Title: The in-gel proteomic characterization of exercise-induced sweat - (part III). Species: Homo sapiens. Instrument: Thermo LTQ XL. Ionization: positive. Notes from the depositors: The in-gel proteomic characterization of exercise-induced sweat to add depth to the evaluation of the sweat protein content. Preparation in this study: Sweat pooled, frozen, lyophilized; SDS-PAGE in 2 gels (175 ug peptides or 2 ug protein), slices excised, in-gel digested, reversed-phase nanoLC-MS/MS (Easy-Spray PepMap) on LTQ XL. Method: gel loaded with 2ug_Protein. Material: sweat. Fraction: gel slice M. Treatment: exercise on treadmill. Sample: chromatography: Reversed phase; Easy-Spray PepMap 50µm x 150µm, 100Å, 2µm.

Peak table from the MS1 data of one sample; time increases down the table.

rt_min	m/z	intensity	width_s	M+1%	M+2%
32.08	693.702	2.3e5	22	105	-
32.08	1096.592	1.5e5	22	124	-
32.08	1070.570	1.2e5	22	51	15
32.08	1040.049	9.3e4	22	87	-
32.08	991.522	7.1e4	42	107	-
32.08	1339.708	7.0e4	22	59	-
32.08	740.392	5.1e4	22	-	-
32.21	899.907	5.7e4	30	-	-
32.34	714.813	8.1e4	24	114	-
32.34	705.862	6.1e4	24	36	-
32.47	876.425	1.9e5	32	-	-
32.60	734.341	8.9e4	33	-	-
32.74	886.378	6.8e4	24	87	-
33.01	687.356	1.2e6	31	70	-
33.01	672.006	6.9e5	23	119	-
33.01	1012.601	3.9e5	31	44	14
33.01	560.049	2.0e5	40	-	-
33.01	801.390	1.6e5	23	-	-
33.01	818.418	1.4e5	23	75	-
33.01	1007.506	1.2e5	23	55	-
33.01	698.347	1.2e5	31	65	-
33.01	1373.707	7.9e4	31	64	17
33.01	362.112	7.2e4	31	-	-
33.01	506.804	6.5e4	31	42	-
33.01	802.464	6.2e4	31	40	-
33.01	706.330	5.8e4	31	88	-
33.01	736.067	4.9e4	48	124	-
33.01	699.332	4.8e4	31	80	-
33.13	559.799	3.2e5	31	-	-
33.13	560.300	7.7e4	38	-	-
33.13	658.411	5.0e4	31	-	-
33.40	737.704	6.0e6	22	119	-
33.40	878.434	1.4e6	22	-	-
33.40	779.365	1.0e6	31	-	-
33.40	732.363	7.1e5	22	7	-
33.40	1091.545	7.1e5	22	-	-
33.40	991.518	6.0e5	22	55	-
33.40	611.273	2.4e5	31	62	-
33.40	610.796	1.6e5	22	-	-
33.40	711.338	1.5e5	38	-	-
33.40	921.483	1.4e5	31	-	-
33.40	774.865	1.4e5	22	-	-
33.40	914.474	1.1e5	46	45	-
33.40	1075.522	7.5e4	36	-	-
33.40	667.337	6.5e4	53	39	-
33.40	480.218	6.3e4	31	-	-
33.64	742.376	8.0e5	28	114	-
33.64	883.891	3.5e5	22	96	-
33.64	931.792	2.3e5	22	-	-
33.64	931.123	1.8e5	28	-	-
33.64	677.395	1.1e5	22	-	-
33.64	737.035	1.0e5	22	-	-
33.64	805.454	9.0e4	22	-	-
33.64	1105.560	8.2e4	22	-	-
33.64	1113.060	8.0e4	22	123	-
33.64	1234.602	6.7e4	22	-	-
33.64	926.419	6.7e4	51	115	-
33.64	737.369	6.3e4	37	-	-
33.64	864.751	5.6e4	44	-	-
33.64	530.328	5.5e4	29	-	-
33.64	670.925	4.9e4	22	-	-
33.77	897.909	1.3e7	21	94	-
33.77	777.386	1.1e6	21	37	-
33.77	950.130	7.5e5	21	158	-
33.77	891.404	3.4e5	21	18	-
33.77	1018.431	2.5e5	29	-	-
33.77	905.346	2.5e5	21	-	-
33.77	447.254	2.5e5	29	-	-
33.77	773.079	2.4e5	21	135	-
33.77	747.382	2.0e5	29	-	-
33.77	748.050	4.9e4	29	-	-
33.87	999.991	8.6e4	29	73	-
33.87	722.809	5.5e4	29	89	-
34.26	897.441	7.7e5	32	145	-
34.26	831.405	1.7e5	24	-	-
34.26	898.778	1.6e5	45	-	-
34.39	629.846	5.1e5	24	71	-
34.39	1028.523	1.7e5	24	54	16
34.39	571.307	8.0e4	24	36	-
34.39	1258.685	6.4e4	24	71	-
34.39	785.438	5.7e4	24	38	-
34.39	899.478	5.6e4	24	58	-
34.39	640.837	5.4e4	24	61	-
34.39	514.764	4.8e4	24	62	-
34.53	628.810	2.5e5	24	63	-
34.53	1256.613	6.7e4	24	44	-
34.66	560.045	9.1e4	32	-	-
34.66	560.296	6.2e4	32	-	-
34.79	696.844	5.5e4	32	82	-
34.92	993.499	6.4e5	40	101	-
35.19	767.061	1.3e5	25	107	-
35.33	1043.514	1.0e5	25	138	-
35.33	740.399	9.0e4	25	85	-
35.60	657.184	4.8e4	37	-	-
35.74	805.924	6.4e6	21	89	-
35.74	629.748	7.9e5	21	5	-
35.74	629.949	7.2e5	29	-	-
35.74	1038.580	6.5e5	21	56	-
35.74	630.150	4.5e5	21	-	-
35.74	357.249	3.7e5	21	-	-
35.74	629.548	3.5e5	29	-	-
35.74	817.416	3.3e5	21	-	-
35.74	786.683	2.4e5	21	98	-
35.74	786.934	2.2e5	29	56	-
35.74	630.350	2.1e5	29	-	-
35.74	513.301	2.0e5	21	-	-
35.74	413.238	2.0e5	21	-	-
35.74	573.268	1.9e5	21	-	-
35.74	824.897	1.7e5	29	68	-
35.74	714.812	1.3e5	54	75	-
35.74	1368.715	1.3e5	38	-	-
35.74	385.243	1.1e5	29	-	-
35.74	470.187	1.0e5	38	-	-
35.74	607.132	9.9e4	21	-	-
35.74	758.662	8.1e4	29	66	-
35.74	569.254	7.6e4	38	-	-
35.74	817.925	7.5e4	29	-	-
35.74	606.931	7.4e4	21	-	-
35.74	722.809	7.4e4	29	67	-
35.74	367.233	7.0e4	21	-	-
35.74	684.861	6.4e4	29	-	-
35.83	912.485	6.7e5	21	111	-
35.83	1079.015	6.2e5	21	103	-
35.83	608.659	6.2e5	21	129	-
35.83	812.932	3.0e5	21	90	-
35.83	780.431	2.8e5	21	91	-
35.83	723.889	2.6e5	21	34	-
35.83	1046.540	2.2e5	21	63	-
35.83	667.346	2.0e5	37	75	-
35.83	378.201	1.2e5	37	-	-
35.83	964.470	9.8e4	21	-	-
35.83	923.476	7.6e4	21	-	-
35.83	699.344	6.0e4	37	-	-
35.83	1333.687	5.9e4	21	-	-
35.83	523.772	5.8e4	21	-	-
35.83	931.458	5.8e4	37	-	-
35.96	989.011	4.3e5	29	96	-
35.96	1003.554	1.7e5	37	24	-
35.96	682.838	1.0e5	23	64	-
36.09	708.870	6.2e5	24	45	-
36.09	708.620	3.8e5	24	138	-
36.09	944.491	3.1e5	24	158	-
36.09	798.372	1.3e5	46	-	-
36.09	832.439	1.2e5	24	106	-
36.09	968.016	1.1e5	24	101	-
36.09	775.898	9.1e4	24	75	-
36.09	881.974	7.1e4	24	112	-
36.09	1069.525	6.8e4	54	45	-
36.09	669.329	5.7e4	40	-	-
36.09	584.800	5.1e4	63	-	-
36.37	761.729	6.4e5	42	-	-
36.37	1121.190	1.3e5	25	-	-
36.37	955.927	1.1e5	25	-	-
36.37	656.152	1.0e5	25	-	-
36.37	659.156	1.0e5	33	-	-
36.37	655.351	9.5e4	49	-	-
36.37	658.955	9.4e4	25	-	-
36.37	656.553	7.3e4	25	-	-
36.37	1120.520	6.7e4	42	-	-
36.37	655.951	6.1e4	25	-	-
36.37	679.960	5.8e4	34	-	-
36.51	1043.511	8.7e4	57	-	-
36.65	914.473	6.1e4	34	61	-
36.79	654.958	7.3e4	25	-	-
36.93	1192.117	2.6e5	33	24	-
36.93	1040.551	2.0e5	51	-	-
36.93	690.894	1.3e5	25	84	-
36.93	795.414	1.3e5	33	-	-
36.93	1041.053	1.2e5	33	-	-
36.93	693.702	7.2e4	25	-	-
36.93	791.632	6.2e4	25	-	-
36.93	654.758	5.4e4	33	-	-
36.93	605.323	5.2e4	25	-	-
37.21	815.413	3.2e5	25	87	-
37.34	1086.524	8.2e5	24	69	-
37.34	1207.575	1.1e5	24	-	-
37.48	999.488	4.3e6	41	-	-
37.48	1000.824	4.0e5	32	-	-
37.48	1014.477	7.1e4	39	-	-
37.60	961.458	3.0e5	59	22	-
37.60	961.658	3.0e5	51	-	-
37.60	961.858	2.1e5	67	-	-
37.60	961.258	2.1e5	51	-	-
37.60	962.058	1.3e5	84	-	-
37.60	704.358	5.3e4	47	-	-
37.74	707.316	5.3e6	22	-	-
37.74	717.043	1.0e6	22	66	-
37.74	815.366	9.1e5	22	-	-
37.74	925.444	3.3e5	22	146	-
37.74	960.481	2.5e5	22	-	-
37.74	926.447	2.0e5	22	-	-
37.74	708.821	1.7e5	29	-	-
37.74	701.343	1.5e5	29	-	-
37.74	762.393	1.4e5	29	86	-
37.74	926.781	7.0e4	35	-	-
37.96	627.851	4.7e6	20	73	-
37.96	1254.695	1.1e6	20	78	29
37.96	944.563	1.1e6	20	50	16
37.96	730.432	6.1e5	20	35	6
37.96	412.185	5.1e5	27	24	-
